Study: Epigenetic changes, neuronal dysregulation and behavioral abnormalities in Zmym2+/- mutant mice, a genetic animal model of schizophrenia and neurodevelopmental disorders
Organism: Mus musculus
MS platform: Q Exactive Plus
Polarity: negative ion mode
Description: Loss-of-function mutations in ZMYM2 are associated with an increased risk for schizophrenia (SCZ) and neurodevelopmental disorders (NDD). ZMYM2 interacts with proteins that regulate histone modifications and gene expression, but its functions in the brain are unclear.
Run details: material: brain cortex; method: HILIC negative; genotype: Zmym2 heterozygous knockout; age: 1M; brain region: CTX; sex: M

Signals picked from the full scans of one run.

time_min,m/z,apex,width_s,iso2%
0.36,146.966,2.5e6,7,-
0.37,76.970,6.2e6,2,-
0.37,124.999,2.1e6,1,-
0.37,108.996,4.5e6,11,3
0.37,90.986,2.6e6,4,-
0.37,94.981,1.6e6,2,-
0.39,154.948,6.8e6,2,-
0.41,76.970,5.4e6,6,-
0.41,154.948,7.4e6,2,-
0.45,154.948,7.6e6,2,-
0.45,200.990,1.7e6,42,-
0.49,124.999,2.2e6,10,-
0.52,76.970,4.0e6,4,-
0.60,154.948,8.0e6,8,-
0.60,124.999,2.2e6,5,-
0.60,123.992,2.1e6,7,-
0.60,168.963,4.2e6,42,-
0.62,154.948,8.2e6,2,-
0.62,76.970,3.5e6,6,-
0.63,146.966,1.6e6,22,-
0.65,76.970,2.8e6,2,-
0.68,154.948,7.9e6,4,-
0.72,76.970,3.2e6,3,-
0.73,154.948,8.0e6,5,-
0.73,124.999,2.2e6,7,-
0.73,123.992,2.0e6,5,-
0.79,154.948,8.0e6,1,-
0.82,76.970,3.0e6,4,-
0.82,154.948,7.9e6,2,-
0.86,76.970,2.6e6,2,-
0.88,154.948,8.1e6,3,-
0.89,76.970,2.7e6,2,-
0.89,154.948,8.0e6,1,-
0.90,124.999,2.2e6,11,-
0.91,186.974,5.6e6,42,-
0.91,172.958,5.9e6,42,-
0.91,76.970,2.9e6,3,-
0.92,123.992,1.8e6,2,-
0.93,154.948,8.3e6,4,-
1.03,76.970,2.1e6,2,-
1.08,76.970,1.7e6,1,-
1.09,76.970,1.7e6,3,-
1.11,207.070,6.9e6,55,-
1.11,175.043,2.1e7,57,3
1.11,154.948,3.5e6,2,-
1.12,124.999,2.0e6,9,-
1.13,123.992,2.1e6,12,-
1.13,154.948,3.8e6,4,-
1.17,124.999,2.1e6,9,-
1.21,154.948,4.0e6,2,-
1.23,123.992,1.7e6,1,-
1.24,154.948,4.1e6,1,-
1.27,154.948,4.5e6,8,-
1.32,124.999,2.0e6,2,-
1.32,115.004,1.5e6,6,-
1.33,129.061,3.2e7,5,-
1.35,145.014,4.6e6,14,-
1.35,129.061,3.5e7,4,-
1.35,124.999,2.1e6,2,-
1.36,241.083,1.6e6,15,-
1.36,76.970,1.6e6,5,-
1.38,129.020,2.3e6,10,-
1.38,154.948,4.0e6,1,-
1.43,154.948,4.3e6,6,-
1.46,124.999,2.1e6,6,-
1.46,123.992,2.0e6,6,-
1.49,154.948,3.3e6,1,-
1.50,112.023,1.8e6,3,-
1.52,112.023,2.0e6,1,-
1.54,111.020,4.7e7,9,-
1.58,123.992,2.0e6,5,-
1.58,154.948,3.4e6,5,-
1.58,76.970,1.4e6,2,-
1.60,110.025,1.6e6,2,-
1.62,154.948,3.8e6,2,-
1.62,124.999,2.1e6,9,-
1.63,76.970,1.5e6,3,-
1.65,154.948,4.4e6,2,-
1.66,154.948,4.4e6,13,-
1.67,76.970,1.7e6,6,-
1.69,222.099,1.8e6,18,-
1.73,124.999,2.1e6,3,-
1.74,123.992,2.0e6,8,-
1.77,151.061,4.9e6,18,-
1.78,152.035,5.3e6,9,-
1.78,279.039,3.2e6,12,32
1.78,153.031,3.2e6,7,-
1.78,201.060,1.6e6,11,-
1.79,243.062,1.0e8,11,1
1.80,200.057,1.9e7,11,-
1.81,110.025,1.4e7,11,-
1.81,123.992,2.0e6,6,-
1.81,140.035,3.1e6,11,-
1.81,153.031,3.0e6,5,-
1.81,306.058,1.6e6,13,-
1.84,554.348,2.7e6,37,-
1.86,152.035,4.0e6,3,-
1.86,123.992,2.1e6,2,-
1.87,124.999,2.1e6,2,-
1.89,124.999,2.2e6,2,-
1.90,76.970,1.5e6,2,-
1.91,123.992,2.0e6,2,-
1.93,154.948,5.6e6,4,-
1.94,76.970,2.0e6,3,-
1.94,108.996,1.6e6,2,-
1.96,124.999,2.2e6,6,-
1.99,154.948,6.6e6,4,-
2.05,124.999,2.4e6,6,-
2.05,76.970,1.8e6,5,-
2.07,181.072,1.2e7,14,1
2.08,154.948,7.2e6,5,-
2.10,124.999,2.4e6,2,-
2.10,76.970,1.6e6,3,-
2.14,124.999,2.4e6,2,-
2.14,154.948,7.6e6,9,-
2.16,124.999,2.4e6,3,-
2.18,242.079,3.6e6,10,-
2.18,76.970,1.5e6,3,-
2.21,124.999,2.4e6,2,-
2.25,134.047,4.6e6,7,-
2.25,154.948,8.0e6,2,-
2.25,124.999,2.6e6,7,-
2.25,76.970,1.5e6,2,-
2.28,123.992,2.5e6,5,-
2.36,124.999,2.6e6,4,-
2.37,243.062,2.6e6,7,-
2.40,154.948,9.0e6,11,-
2.42,124.999,2.5e6,1,-
2.44,124.999,2.3e6,2,-
2.48,154.948,8.3e6,2,-
2.50,154.948,9.1e6,1,-
2.51,76.970,1.4e6,2,-
2.55,154.948,1.0e7,12,-
2.55,186.974,5.1e6,50,-
2.55,76.970,1.5e6,2,-
2.56,124.999,2.4e6,9,-
2.57,172.958,9.3e6,44,-
2.67,124.999,2.0e6,2,-
2.68,130.087,7.1e7,6,-
2.68,146.082,2.8e6,5,-
2.69,125.025,1.6e6,4,-
2.71,131.091,2.8e6,5,-
2.73,88.040,2.3e7,3,-
2.73,87.009,4.7e6,7,-
2.73,123.992,2.1e6,1,-
2.73,179.056,1.3e8,10,1
2.73,161.046,1.5e7,9,-
2.73,239.078,7.0e6,10,-
2.73,117.019,1.8e6,9,-
2.74,283.114,6.9e6,17,1
2.74,125.025,2.0e6,4,-
2.75,124.999,2.4e6,7,-
2.75,367.106,1.4e6,6,-
2.76,130.062,1.6e7,12,-
2.77,88.040,4.6e7,4,-
2.77,123.992,2.3e6,3,-
2.78,87.009,3.6e6,1,-
2.78,112.052,1.8e6,4,-
2.79,172.958,2.1e6,2,-
2.80,524.278,1.1e7,4,5
2.81,500.279,4.5e6,4,-
2.81,480.310,3.3e6,5,6
2.81,478.294,2.6e6,5,-
2.83,88.040,6.2e7,2,-
2.84,265.148,4.9e7,3,4
2.85,452.279,2.2e6,5,5
2.85,123.992,2.2e6,5,-
2.86,88.040,6.4e7,4,-
2.86,112.052,3.3e6,9,-
2.87,124.999,2.5e6,3,-
2.89,124.999,2.8e6,2,-
2.89,123.992,2.5e6,3,-
2.93,116.072,2.3e7,6,-
2.95,124.999,2.9e6,3,-
2.95,311.169,2.0e6,4,4
2.95,281.143,3.7e6,4,5
2.98,124.999,2.9e6,4,-
2.99,88.040,5.9e6,2,-
3.00,186.974,3.3e6,13,-
3.00,168.963,1.9e6,13,-
3.02,154.948,8.8e6,9,-
3.03,172.958,8.3e6,12,-
3.03,97.988,1.7e6,3,-
3.03,182.021,2.6e7,75,1
3.03,139.015,1.6e7,76,-
3.03,123.992,3.7e6,3,-
3.03,155.010,1.8e6,7,-
3.04,154.948,8.1e6,4,-
3.06,97.988,1.5e6,1,-
3.07,282.085,6.4e6,6,-
3.07,337.312,1.6e6,4,-
3.07,135.031,2.6e6,1,-
3.07,124.999,2.1e6,4,-
3.07,195.139,1.5e6,3,-
3.10,327.233,1.6e8,4,3
3.10,331.265,1.6e7,4,3
3.10,283.244,6.6e6,3,3
3.10,483.117,4.5e6,9,-
3.10,329.249,5.0e6,4,-
3.11,309.280,1.1e7,4,4
3.11,423.096,3.2e6,6,-
3.11,385.237,1.7e6,4,-
3.12,307.265,4.2e6,4,-
3.12,303.233,3.9e8,4,2
3.12,305.249,1.3e7,4,-
3.13,114.056,8.5e6,4,-
3.13,92.025,1.6e6,2,-
3.13,283.264,1.3e8,4,2
3.13,301.218,2.2e6,4,79
3.14,306.252,2.8e6,4,-
3.14,281.249,2.6e8,4,2
3.15,148.044,6.2e6,5,-
3.15,124.999,2.1e6,3,-
3.16,279.233,3.3e7,4,-
3.16,269.249,3.0e6,4,-
3.16,277.218,1.5e6,4,-
3.17,267.233,1.5e6,4,-
3.18,135.031,1.6e8,2,-
3.18,255.233,2.2e8,4,1
3.18,123.991,2.0e6,2,-
3.19,253.218,2.1e7,4,7
3.19,136.028,2.7e6,6,-
3.20,135.031,1.9e8,2,-
3.20,92.025,9.8e6,3,-
3.20,293.052,3.5e6,7,-
3.20,123.991,2.3e6,1,-
3.21,210.008,3.6e6,3,5
3.22,164.072,3.1e7,5,-
3.22,248.974,1.1e7,30,-
3.22,124.999,2.3e6,3,-
3.22,147.045,5.3e6,5,-
3.23,172.958,5.9e6,4,-
3.24,227.202,4.8e6,4,1
3.24,123.992,2.4e6,3,-
3.25,124.999,2.9e6,3,-
3.26,123.992,2.4e6,1,-
3.26,127.051,1.9e6,3,-
3.26,293.176,1.4e6,4,3
3.27,123.992,2.5e6,3,-
3.28,154.948,8.9e6,3,-
3.28,124.999,2.7e6,2,-
3.28,168.963,1.9e6,17,-
3.28,88.040,3.2e6,2,-
3.29,173.093,1.7e6,6,-
3.31,88.040,8.1e6,1,-
3.31,175.043,1.1e7,23,-
3.31,154.948,9.2e6,12,-
3.31,172.958,9.1e6,16,-
3.31,186.974,3.1e6,18,-
3.31,124.999,2.8e6,2,-
3.33,88.040,1.6e7,1,-
3.35,88.040,2.0e7,3,-
3.36,88.040,1.8e7,2,-
3.37,271.062,4.2e6,6,-
3.37,557.138,1.6e6,6,-
3.37,268.077,9.2e6,6,-
3.37,469.101,2.0e6,6,-
3.38,88.040,1.6e7,2,-
3.38,123.992,1.9e6,2,-
3.39,267.074,8.9e7,6,-
3.42,124.999,2.4e6,3,-
3.43,166.018,3.9e6,4,4
3.44,123.992,1.9e6,6,-
3.45,203.083,6.4e6,4,-
3.47,124.999,2.1e6,1,-
3.47,146.966,1.5e6,2,-
3.50,146.966,2.1e6,3,-
3.52,75.009,1.8e6,4,-
3.52,154.948,5.0e6,1,-
3.52,103.004,2.6e6,5,-
3.54,117.056,2.3e6,4,-
3.55,178.018,2.0e6,4,4
3.56,124.999,2.0e6,2,-
3.57,154.948,7.9e6,5,-
3.58,139.985,2.6e6,4,9
3.58,79.957,2.4e6,2,-
3.58,124.999,1.8e6,2,-
3.60,127.051,1.5e6,2,-
3.61,124.991,1.7e7,3,-
3.61,242.177,1.9e6,5,-
3.62,127.051,3.7e6,1,-
3.63,124.007,2.7e8,2,-
3.64,118.051,3.9e6,3,-
3.65,71.014,1.8e6,2,-
3.65,79.957,1.8e7,2,-
3.66,125.007,3.1e6,5,-
3.67,249.022,4.8e6,4,-
3.67,71.014,2.7e6,4,-
3.67,101.072,2.1e6,2,-
3.67,106.981,1.5e6,6,-
3.67,124.007,4.5e8,5,5
3.67,125.005,1.5e6,5,-
3.68,89.024,3.4e6,2,-
3.68,125.036,2.0e6,2,-
3.68,79.957,1.9e7,2,-
3.69,145.062,1.5e8,2,-
3.69,101.072,3.0e6,1,-
3.69,128.055,2.1e6,2,-
3.71,101.072,4.1e6,2,-
3.71,145.062,2.0e8,3,1
3.71,127.051,4.6e7,5,1
3.71,128.035,1.9e7,5,-
3.71,109.041,7.9e6,2,-
3.71,125.036,2.8e6,4,-
3.71,84.045,1.8e6,3,-
3.71,146.059,1.5e6,5,-
3.72,89.024,2.7e7,2,-
3.73,180.067,8.7e6,5,-
3.73,313.113,1.8e6,3,-
3.74,139.015,5.1e6,4,-
3.74,271.004,3.1e6,12,-
3.74,126.003,3.0e6,2,-
3.74,102.056,1.8e6,2,-
3.75,89.024,6.1e7,2,-
3.78,232.925,5.7e6,2,-
3.78,172.958,1.5e6,3,-
3.78,208.935,2.2e6,7,-
3.79,322.115,3.8e6,4,3
3.80,87.009,1.8e6,2,-
3.80,139.015,2.3e6,4,-
3.81,92.928,1.7e6,3,-
3.81,221.013,1.7e7,4,3
3.81,90.028,7.9e6,4,-
3.81,298.990,2.5e6,4,-
3.81,87.009,2.1e6,3,-
3.81,89.021,1.6e6,3,-
3.82,187.042,1.7e7,5,1
3.82,186.046,4.3e6,4,25
3.82,91.029,1.5e6,5,-
3.83,102.056,1.1e7,8,-
3.84,89.024,2.3e8,4,-
3.84,90.028,6.3e6,2,-
3.84,129.039,2.1e6,2,-
3.85,468.327,4.5e7,4,5
3.85,335.080,5.0e6,5,2
3.85,89.024,1.4e8,2,-
3.85,467.321,2.0e6,4,-
3.85,92.928,1.6e6,2,-
3.85,189.041,2.4e6,4,-
3.86,126.020,5.6e6,2,-
3.86,74.025,2.8e6,4,-
3.87,218.104,4.6e7,4,1
3.87,88.040,4.1e6,3,-
3.87,146.082,2.4e6,4,-
3.88,74.025,3.2e6,1,-
3.88,128.035,7.6e7,3,-
3.88,144.030,2.8e6,3,-
3.89,126.020,8.2e6,2,1
3.89,82.030,5.1e6,3,-
3.89,131.046,2.3e6,2,-
3.90,232.925,6.2e6,2,-
3.92,128.035,1.2e8,3,1
3.92,89.025,9.6e6,2,-
3.92,154.948,3.3e6,2,-
3.92,131.046,1.4e6,1,-
3.92,172.958,3.7e6,2,-
3.93,182.021,9.1e6,58,1
3.93,139.015,6.1e6,57,-
3.95,89.025,7.4e6,1,-
3.96,187.073,4.2e6,4,1
3.97,191.020,1.5e6,6,-
3.97,129.019,7.1e6,5,-
3.97,146.046,1.7e6,4,-
3.99,89.025,5.2e6,2,-
3.99,154.948,7.7e6,7,-
4.01,104.035,8.9e6,2,-
4.02,74.025,3.2e6,7,-
4.03,104.035,1.0e7,3,-
4.06,154.948,7.4e6,2,-
4.08,135.030,2.6e6,2,-
4.10,154.948,7.8e6,9,-
4.10,105.019,3.7e6,2,-
4.12,245.043,2.5e6,4,-
4.16,105.019,8.4e6,4,-
4.16,135.030,2.3e7,3,-
4.16,103.004,1.1e7,3,-
4.18,103.004,1.2e7,3,1
4.18,163.025,6.9e6,4,2
4.22,451.091,2.1e6,18,-
4.22,75.009,9.8e6,1,-
4.24,135.030,1.1e8,3,-
4.25,89.024,3.7e6,8,-
4.26,293.049,8.0e6,4,2
4.27,135.030,1.3e8,4,1
4.27,75.009,1.5e7,6,1
4.27,136.033,5.8e6,7,-
4.29,220.008,5.5e6,8,2
4.29,154.948,4.2e6,1,-
4.33,75.009,5.5e6,1,-
4.34,165.041,1.4e6,13,-
4.34,308.099,2.0e6,9,-
4.38,131.083,1.7e6,7,-
4.38,168.963,1.4e6,11,2
4.39,154.948,9.2e6,10,-
4.39,186.974,2.8e6,10,-
4.40,172.958,9.4e6,11,-
4.40,173.105,2.4e6,8,-
4.49,239.115,7.1e6,6,-
4.52,273.038,3.1e7,6,2
4.54,195.051,1.5e6,8,-
